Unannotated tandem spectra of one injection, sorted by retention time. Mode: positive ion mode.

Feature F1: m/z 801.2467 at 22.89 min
184.079=1000;185.081=130;659.662=42;782.723=208;783.769=51

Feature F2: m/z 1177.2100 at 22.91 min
596.049=48;877.171=30;878.109=71;952.071=157;966.259=147;1039.405=136;1040.233=683;1054.309=165;1069.184=57;1070.262=106;
1089.136=41;1127.386=102;1128.344=439;1141.652=248;1142.273=1000;1144.217=114;1160.174=72

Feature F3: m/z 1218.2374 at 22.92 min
281.056=154;589.753=122;640.615=108;762.854=224;786.694=254;822.032=228;835.517=252;894.274=92;910.048=160;914.830=800;
964.776=162;1042.366=99;1133.018=242;1133.939=119;1157.633=229;1199.719=144;1205.999=121;1218.247=1000

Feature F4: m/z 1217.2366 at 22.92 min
812.157=504;856.779=516;875.850=419;958.807=370;967.282=350;974.721=494;995.775=363;1008.360=505;1020.688=356;1024.803=406;
1041.154=927;1088.853=362;1132.138=410;1154.690=543;1156.950=1000;1172.452=359;1174.949=344;1186.952=410

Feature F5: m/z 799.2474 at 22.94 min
184.115=1000;657.665=439;658.803=77;739.804=79;781.865=196

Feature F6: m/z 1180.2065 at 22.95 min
746.071=46;820.489=32;879.747=43;953.048=36;955.312=59;967.301=34;968.373=61;969.266=143;1041.675=49;1042.423=89;
1043.205=420;1057.436=158;1073.176=158;1131.287=283;1144.271=62;1145.269=1000;1147.452=52;1163.389=131

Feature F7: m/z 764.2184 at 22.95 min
281.102=331;282.116=451;283.093=832;284.070=509;285.078=426;301.065=227;302.096=153;343.057=160;357.133=135;431.168=360;
432.182=395;433.148=462;434.151=201;505.193=387;506.220=646;507.189=1000;508.193=652;509.155=403

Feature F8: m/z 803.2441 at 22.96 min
184.030=1000;184.984=123;401.070=55;460.974=35;557.293=32;647.820=31;679.698=146;743.492=31;759.724=96;760.676=75;
773.528=51;784.777=41;785.719=82

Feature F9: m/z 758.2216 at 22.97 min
147.066=125;149.045=721;167.056=112;207.033=59;221.085=535;225.044=341;239.096=209;281.052=1000;285.010=151;299.063=858;
326.966=99;341.019=693;344.977=199;355.071=512;359.029=647;415.038=630;429.090=195;475.004=68

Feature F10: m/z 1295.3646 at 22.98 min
281.074=75;341.017=70;341.963=69;355.137=201;356.297=120;357.057=89;372.197=65;429.177=289;444.948=94;503.370=74;
504.491=129;1032.974=80;1118.256=81;1173.088=71;1247.900=67;1259.781=142;1261.300=1000;1280.086=95

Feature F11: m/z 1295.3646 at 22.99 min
281.120=248;327.175=114;342.070=171;355.266=402;371.053=188;429.179=395;430.161=221;503.230=137;504.129=91;695.602=139;
833.226=87;984.835=101;1090.190=246;1206.853=72;1234.843=79;1257.848=256;1259.628=489;1260.398=1000

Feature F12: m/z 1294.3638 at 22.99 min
281.059=147;341.147=143;355.036=580;371.167=139;415.006=80;429.130=337;445.196=99;503.190=276;801.594=77;884.105=81;
1072.090=77;1115.887=75;1206.969=92;1212.243=82;1251.331=107;1258.065=157;1259.304=1000;1275.958=84

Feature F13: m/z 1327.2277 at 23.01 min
892.148=65;1027.310=72;1100.664=104;1101.334=569;1113.197=69;1114.362=94;1115.204=427;1188.027=96;1189.354=765;1203.363=497;
1205.203=137;1221.179=375;1276.523=197;1277.317=1000;1279.212=127;1292.173=74;1292.894=129;1293.509=237

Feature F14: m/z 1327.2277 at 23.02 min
804.089=61;892.426=70;1026.004=281;1065.772=49;1100.197=517;1114.185=487;1129.826=72;1188.099=1000;1202.176=514;1203.083=56;
1204.201=304;1219.077=77;1220.123=377;1275.106=154;1276.243=998;1292.202=420;1305.303=53;1309.474=58

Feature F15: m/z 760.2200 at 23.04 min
149.045=1000;221.085=536;225.044=317;281.052=916;282.052=315;283.049=421;299.062=786;300.063=292;301.059=353;341.018=456;
343.016=405;355.071=306;357.068=266;359.029=527;360.030=226;361.026=382;415.037=333;417.036=433

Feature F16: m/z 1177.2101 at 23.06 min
626.605=103;808.691=92;863.703=77;905.472=113;952.235=171;966.295=146;1039.262=244;1040.300=700;1053.391=102;1054.170=304;
1070.227=284;1074.664=122;1089.036=389;1092.961=214;1128.368=692;1142.308=1000;1144.215=446;1160.331=829

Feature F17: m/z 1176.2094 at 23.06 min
461.215=65;817.120=86;831.279=120;877.250=100;920.788=59;951.273=140;965.307=192;979.408=79;1039.277=625;1053.405=474;
1069.200=252;1127.369=676;1140.026=167;1141.417=1000;1143.418=214;1158.275=185;1159.327=837;1159.961=65

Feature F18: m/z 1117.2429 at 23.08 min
819.108=97;833.230=43;893.158=45;907.109=193;980.202=63;981.241=164;993.330=84;994.420=247;995.213=1000;1009.012=41;
1010.345=110;1011.246=400;1068.323=62;1069.297=245;1083.366=129;1085.164=79;1101.215=237;1102.017=36

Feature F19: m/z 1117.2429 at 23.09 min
817.146=38;818.226=74;892.170=55;905.288=79;906.122=146;979.142=41;980.251=170;993.165=138;994.193=1000;1009.168=151;
1010.217=490;1067.536=41;1068.283=300;1081.718=41;1082.391=144;1084.302=75;1099.731=132;1100.377=117

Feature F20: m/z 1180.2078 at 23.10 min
589.594=104;865.789=146;955.118=167;962.864=110;968.250=114;969.328=109;1043.168=263;1057.245=322;1090.325=99;1098.863=129;
1120.936=164;1130.745=101;1131.379=613;1136.149=107;1145.178=1000;1147.427=220;1162.359=539;1163.253=812

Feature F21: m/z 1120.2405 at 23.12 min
821.319=96;907.379=97;908.421=133;909.288=146;983.373=148;995.101=103;996.475=213;997.299=1000;1011.272=157;1012.587=227;
1013.340=476;1031.470=80;1071.246=263;1076.029=87;1085.569=230;1087.286=173;1102.438=82;1103.469=537

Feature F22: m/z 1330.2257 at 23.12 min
877.718=124;1028.099=144;1103.075=423;1115.517=150;1117.265=243;1190.529=477;1191.272=812;1205.249=621;1206.093=147;1207.256=442;
1222.538=188;1223.190=326;1246.283=139;1271.969=149;1278.749=324;1279.452=1000;1294.537=420;1295.426=845

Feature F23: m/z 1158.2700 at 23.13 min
548.327=333;558.412=229;683.341=187;836.930=171;843.687=148;893.092=174;908.070=208;967.117=242;969.001=273;1059.627=186;
1071.166=759;1073.989=161;1127.691=262;1129.376=151;1135.870=285;1141.065=1000;1142.006=383;1149.987=340

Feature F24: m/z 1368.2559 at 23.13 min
577.257=626;591.425=528;752.514=584;809.956=548;820.794=844;1021.474=586;1177.310=553;1236.997=552;1248.086=891;1265.495=766;
1279.045=406;1280.693=937;1281.345=773;1306.992=676;1309.075=385;1310.704=729;1322.835=686;1350.767=1000

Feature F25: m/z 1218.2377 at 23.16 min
498.813=534;576.533=216;707.583=229;735.740=244;771.630=275;784.920=253;810.668=491;823.863=633;850.630=1000;853.644=398;
952.304=426;1133.066=474;1133.778=305;1160.122=563;1166.125=351;1167.647=409;1172.122=431;1200.243=785

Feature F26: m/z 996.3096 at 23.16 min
90.057=186;125.088=201;148.143=213;231.217=231;274.985=225;281.051=428;285.009=369;299.061=407;341.018=590;355.070=1000;
359.028=499;514.229=193;529.842=224;536.938=228;545.206=210;606.929=198;758.023=292;937.784=219

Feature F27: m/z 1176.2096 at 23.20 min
296.686=266;484.268=304;860.126=309;878.994=355;919.796=240;965.385=338;1000.005=315;1014.062=486;1053.384=930;1060.061=336;
1068.625=418;1088.086=963;1117.489=272;1130.892=341;1141.626=1000;1149.466=360;1157.862=558;1159.566=544

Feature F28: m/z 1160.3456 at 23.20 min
325.218=122;328.082=245;354.987=311;356.235=462;429.255=751;430.224=500;451.151=190;519.473=211;819.913=221;1019.475=154;
1034.641=152;1112.583=1000;1113.819=139;1126.090=217;1127.548=221;1128.398=311;1143.054=245;1144.555=135

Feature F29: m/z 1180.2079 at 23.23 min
533.183=508;563.197=579;652.597=251;821.819=331;833.704=574;882.737=240;901.613=225;947.682=629;1063.059=384;1096.022=740;
1118.451=1000;1119.774=344;1120.793=365;1136.060=278;1136.959=322;1144.459=240;1162.041=701;1163.544=242

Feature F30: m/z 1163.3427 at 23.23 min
429.132=210;610.122=220;688.426=197;745.681=282;838.624=230;842.371=209;878.704=338;893.508=262;937.821=258;1075.002=381;
1102.958=240;1104.978=426;1113.564=208;1114.283=1000;1115.982=189;1128.020=316;1130.031=436;1145.071=641

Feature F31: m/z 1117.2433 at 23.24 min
371.136=32;819.137=31;893.153=89;906.245=31;907.201=120;980.439=67;981.226=197;994.735=123;995.412=143;1011.369=50;
1068.154=32;1069.250=442;1083.200=1000;1084.124=44;1085.247=131;1100.029=30;1101.248=192

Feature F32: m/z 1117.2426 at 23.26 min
355.094=38;818.177=57;832.211=37;892.218=108;905.180=72;906.246=179;979.500=94;980.248=308;993.375=107;994.241=340;
1009.269=33;1010.312=197;1067.255=68;1068.268=617;1082.169=1000;1084.408=151;1099.426=83;1100.359=310

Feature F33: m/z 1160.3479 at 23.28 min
299.232=255;355.210=279;429.336=282;470.277=487;821.729=281;836.366=644;904.707=256;938.133=565;977.031=344;1013.794=305;
1056.331=304;1071.032=496;1072.123=1000;1101.049=376;1111.497=268;1124.451=300;1142.417=280;1143.151=503

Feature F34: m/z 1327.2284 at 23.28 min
1099.137=62;1100.255=118;1101.154=224;1115.241=296;1130.518=66;1168.452=70;1189.143=950;1203.138=168;1204.819=230;1220.595=93;
1221.469=163;1269.209=99;1276.192=170;1277.344=1000;1292.321=153;1293.317=533;1293.974=73;1310.193=71

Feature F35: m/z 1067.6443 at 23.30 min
787.334=151;843.395=791;899.458=965;955.520=1000;1011.585=206

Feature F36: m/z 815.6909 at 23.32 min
184.070=1000;185.079=245;186.059=64;796.798=87;797.852=236

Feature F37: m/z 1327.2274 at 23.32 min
758.188=50;832.888=33;838.743=36;1012.402=38;1025.204=73;1099.206=70;1100.179=197;1114.217=104;1116.355=35;1187.838=85;
1188.471=255;1201.444=111;1202.485=139;1204.266=196;1220.410=47;1276.268=1000;1291.009=93;1292.241=543

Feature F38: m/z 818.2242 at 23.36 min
147.066=40;149.045=219;184.074=1000;185.077=156;186.078=41;221.085=311;225.044=125;239.095=117;266.999=64;281.052=309;
285.010=178;299.062=281;341.019=180;344.978=66;355.071=736;359.029=170;400.986=85;415.038=177

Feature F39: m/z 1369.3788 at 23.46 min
326.148=69;341.110=137;355.380=171;356.067=144;357.062=75;429.043=295;430.186=168;503.134=49;504.076=123;766.741=47;
809.799=186;835.807=65;836.608=67;860.453=42;1280.175=45;1334.074=219;1335.181=1000;1337.286=86

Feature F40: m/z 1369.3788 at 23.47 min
281.043=281;341.076=277;355.123=257;415.207=137;428.987=228;430.296=170;520.272=211;836.116=153;873.376=91;990.634=98;
1251.222=107;1309.677=145;1312.727=255;1326.067=210;1332.767=364;1333.803=629;1334.422=1000;1351.289=169

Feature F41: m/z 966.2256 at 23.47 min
147.066=152;149.045=789;167.056=138;221.085=629;225.043=281;239.095=272;281.051=195;285.010=81;299.062=183;341.019=106;
359.028=85;400.986=207;460.953=306;475.005=117;534.971=506;594.938=621;608.989=98;668.958=1000

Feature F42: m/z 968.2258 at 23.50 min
147.066=150;149.045=1000;221.085=633;222.085=172;225.043=305;239.095=251;281.051=170;460.951=189;462.949=166;534.970=193;
535.973=211;536.969=275;594.936=202;595.937=151;596.936=522;668.957=265;669.955=275;670.954=838

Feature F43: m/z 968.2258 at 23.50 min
773.174=43;847.248=172;935.213=1000;951.243=382

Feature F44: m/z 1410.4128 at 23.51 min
747.876=532;751.002=662;758.484=507;835.761=639;836.984=451;837.818=449;867.621=462;932.036=517;1217.326=347;1249.240=755;
1253.123=501;1289.390=485;1290.716=348;1307.174=602;1322.391=539;1323.425=905;1382.788=1000;1394.655=779

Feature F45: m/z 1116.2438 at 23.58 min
835.700=113;892.109=302;905.497=204;906.314=368;979.703=197;980.359=960;993.543=225;994.213=758;1008.524=201;1009.580=382;
1010.350=890;1067.355=217;1068.219=1000;1081.796=168;1082.446=994;1084.389=305;1099.008=104;1100.173=234

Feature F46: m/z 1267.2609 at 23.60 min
491.192=71;899.935=83;951.205=77;994.216=65;1041.227=178;1053.694=96;1055.332=128;1128.627=182;1129.385=259;1131.726=74;
1143.154=253;1145.319=84;1153.333=74;1208.305=68;1216.309=187;1217.313=1000;1232.691=195;1233.396=853

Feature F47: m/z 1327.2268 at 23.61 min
793.607=62;799.021=44;1013.108=52;1027.223=50;1101.048=238;1115.143=113;1187.533=73;1189.091=1000;1202.660=59;1203.313=178;
1205.076=683;1219.419=54;1221.079=343;1221.956=44;1237.828=60;1277.223=660;1291.750=55;1293.174=250

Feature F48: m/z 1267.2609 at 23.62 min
982.449=41;1040.233=83;1053.962=98;1074.295=37;1127.728=153;1128.352=308;1141.948=103;1142.579=113;1143.985=37;1160.550=42;
1179.180=50;1214.825=43;1216.192=1000;1216.807=50;1231.616=283;1232.406=588;1248.976=47;1251.104=36

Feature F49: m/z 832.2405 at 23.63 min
147.066=54;149.045=297;167.056=49;221.085=439;225.044=186;239.096=167;267.000=80;281.052=413;285.010=220;299.063=373;
326.967=46;341.019=231;344.978=96;355.071=1000;359.029=211;400.986=116;415.038=233;429.090=62

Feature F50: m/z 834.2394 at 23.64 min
149.045=519;221.085=648;225.043=257;239.096=221;281.052=500;282.052=173;283.049=196;285.010=288;299.062=451;300.063=165;
301.060=169;341.018=230;355.071=1000;356.071=519;357.068=712;359.029=228;415.038=193;417.036=197

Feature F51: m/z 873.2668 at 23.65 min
309.316=79;453.270=67;571.302=73;575.840=67;599.498=70;616.289=92;687.846=109;689.463=270;690.656=100;731.642=848;
732.747=335;813.504=834;814.665=367;815.635=74;829.672=1000;830.707=291;854.822=105;855.802=254

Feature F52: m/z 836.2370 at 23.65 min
149.045=508;221.085=508;222.085=231;223.081=312;281.052=349;282.052=228;283.049=374;299.062=336;301.060=301;343.016=232;
355.071=584;356.072=468;357.069=1000;358.068=370;359.065=246;417.036=239;652.602=721;776.595=243

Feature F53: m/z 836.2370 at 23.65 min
269.009=79;281.085=173;282.096=106;283.081=171;285.029=75;355.103=569;356.125=571;357.119=1000;358.093=397;359.096=264;
431.108=120;504.144=67;505.150=160;506.172=105;507.146=95;776.694=657;777.703=189;819.274=74

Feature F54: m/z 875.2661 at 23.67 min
279.222=342;309.303=526;311.053=370;355.109=848;491.230=337;575.684=742;589.707=577;598.428=768;673.737=261;684.820=383;
745.943=492;801.596=385;816.897=439;827.602=581;839.870=1000;845.937=870;856.959=298;861.014=735

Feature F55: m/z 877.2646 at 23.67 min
405.303=143;505.424=175;577.677=331;587.559=306;617.769=289;694.644=318;736.020=847;736.925=481;756.647=130;789.041=451;
789.956=283;792.302=165;817.503=856;818.909=1000;834.867=233;841.675=495;859.015=273;862.764=128

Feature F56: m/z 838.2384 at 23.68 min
146.982=245;149.045=62;151.042=33;221.085=44;222.085=33;223.081=47;283.049=56;301.060=51;355.071=32;356.071=43;
357.069=112;358.069=78;359.066=84;632.636=64;654.617=1000;655.621=196;778.610=560;779.615=119

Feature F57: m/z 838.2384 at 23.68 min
356.136=33;357.103=78;358.086=61;359.074=60;654.708=41;778.722=1000;779.694=160

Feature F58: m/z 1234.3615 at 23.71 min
355.169=953;429.085=1000;827.926=971;835.471=603;837.969=880;917.501=452;1086.373=344;1131.548=418;1144.637=532;1145.824=407;
1147.216=566;1177.216=350;1185.661=641;1186.508=944;1191.037=616;1200.241=802;1217.214=695;1218.286=936

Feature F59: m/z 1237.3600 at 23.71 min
298.987=239;429.080=573;504.260=431;903.713=234;983.047=387;1049.000=328;1087.876=263;1113.244=239;1114.350=595;1152.997=438;
1179.395=293;1187.189=795;1188.253=1000;1194.085=500;1201.306=440;1202.287=949;1218.661=528;1221.317=574

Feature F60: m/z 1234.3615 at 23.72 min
355.056=647;429.101=427;503.031=440;576.979=181;826.830=252;1056.226=232;1143.834=234;1144.468=293;1146.116=174;1149.987=201;
1173.791=209;1174.939=164;1176.129=160;1184.732=525;1185.517=1000;1198.511=169;1199.382=262;1218.068=173

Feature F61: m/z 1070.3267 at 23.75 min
266.956=154;281.060=155;325.042=111;340.984=239;342.066=115;355.060=449;356.035=223;371.089=528;372.153=329;429.108=352;
430.084=304;445.061=456;446.154=305;520.112=114;788.626=112;1013.724=213;1014.696=1000;1015.793=118

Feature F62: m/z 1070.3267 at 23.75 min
355.068=32;479.188=32;900.462=104;901.466=201;956.524=244;957.528=1000;958.523=96;1013.581=93

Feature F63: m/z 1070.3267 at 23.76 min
267.017=46;281.188=75;325.036=52;341.115=142;355.077=238;359.079=32;371.142=219;429.137=184;445.191=244;503.115=70;
519.234=68;788.642=42;956.669=35;957.740=127;1012.847=153;1013.801=1000;1014.838=221

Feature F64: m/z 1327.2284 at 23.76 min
748.670=211;821.611=256;837.992=264;879.973=295;982.207=187;1070.734=229;1071.409=286;1100.781=710;1140.569=180;1205.296=678;
1209.070=278;1242.833=243;1243.731=232;1271.469=212;1277.418=1000;1293.448=214;1297.151=214;1310.332=772

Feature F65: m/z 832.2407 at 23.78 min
147.066=66;149.045=324;221.085=447;225.043=174;239.095=175;266.999=76;281.052=419;285.010=246;299.062=392;326.966=53;
341.018=224;344.978=86;355.071=1000;359.029=218;400.985=123;415.037=234;418.995=47;429.089=61

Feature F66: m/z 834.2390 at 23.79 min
149.045=535;221.085=678;225.043=320;239.095=249;281.051=586;282.051=176;283.049=240;285.010=325;299.062=448;300.062=172;
301.059=187;341.018=257;355.070=1000;356.071=504;357.068=676;359.029=248;415.037=244;417.036=206

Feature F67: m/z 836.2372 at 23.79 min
149.045=327;221.084=336;223.082=187;239.095=172;281.052=237;283.049=206;299.062=261;301.059=156;343.014=151;355.070=355;
356.071=338;357.068=629;358.069=207;359.062=167;417.034=168;652.601=1000;653.604=258;776.596=291

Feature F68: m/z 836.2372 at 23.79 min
281.091=84;282.098=62;283.087=128;301.099=42;355.087=223;356.088=277;357.091=584;358.140=237;359.103=154;431.138=48;
432.201=46;433.170=48;505.110=89;506.132=56;507.191=66;652.726=53;776.690=1000;777.669=521

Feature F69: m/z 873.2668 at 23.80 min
493.433=117;509.926=127;555.636=152;560.558=118;647.321=116;690.730=277;694.107=159;709.753=135;718.087=221;732.534=191;
766.621=133;779.139=158;812.856=715;813.807=1000;814.791=551;829.796=181;854.873=182;858.901=111

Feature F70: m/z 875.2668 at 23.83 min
253.225=31;575.718=66;603.550=62;689.706=38;691.746=64;692.753=72;745.724=48;773.908=31;815.695=1000;816.812=646;
837.028=32;841.100=40;856.939=58;857.932=83;858.682=33;869.859=36

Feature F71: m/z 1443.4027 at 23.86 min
326.029=161;343.036=349;429.305=374;430.175=289;431.109=393;446.221=212;503.248=270;504.139=306;548.633=218;576.965=200;
1170.225=157;1180.310=166;1268.549=189;1369.805=167;1393.568=291;1407.834=468;1408.819=846;1409.507=1000

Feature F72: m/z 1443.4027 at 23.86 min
325.046=150;355.135=435;356.180=94;429.229=361;430.228=313;503.187=185;846.631=88;870.682=88;895.660=133;896.627=132;
1129.865=136;1281.396=87;1354.276=107;1355.272=121;1406.954=479;1408.198=1000;1408.947=292;1425.828=191

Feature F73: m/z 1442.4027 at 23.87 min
341.132=217;355.010=723;371.125=180;429.192=777;445.081=333;503.289=308;576.902=157;597.594=181;821.640=385;895.626=451;
978.124=313;1280.054=126;1354.183=229;1405.574=159;1406.824=1000;1407.625=959;1409.483=116;1424.360=132

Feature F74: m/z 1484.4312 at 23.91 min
613.791=280;631.647=395;824.930=549;844.534=660;923.630=747;952.854=384;954.775=365;964.759=475;1021.106=813;1230.781=565;
1309.254=393;1340.249=329;1363.127=1000;1385.561=405;1395.362=370;1397.524=940;1434.615=551;1467.392=672

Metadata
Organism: Homo sapiens
Acquired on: LTQ Orbitrap Velos
Study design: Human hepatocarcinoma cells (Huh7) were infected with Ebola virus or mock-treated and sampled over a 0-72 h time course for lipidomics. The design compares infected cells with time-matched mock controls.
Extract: chloroform/methanol lipid phase (MPLEx)
Method: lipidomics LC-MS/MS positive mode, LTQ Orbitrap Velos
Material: hepatocarcinoma cell line cells
Time: 0 h
Treatment: Ebola virus infection
Study: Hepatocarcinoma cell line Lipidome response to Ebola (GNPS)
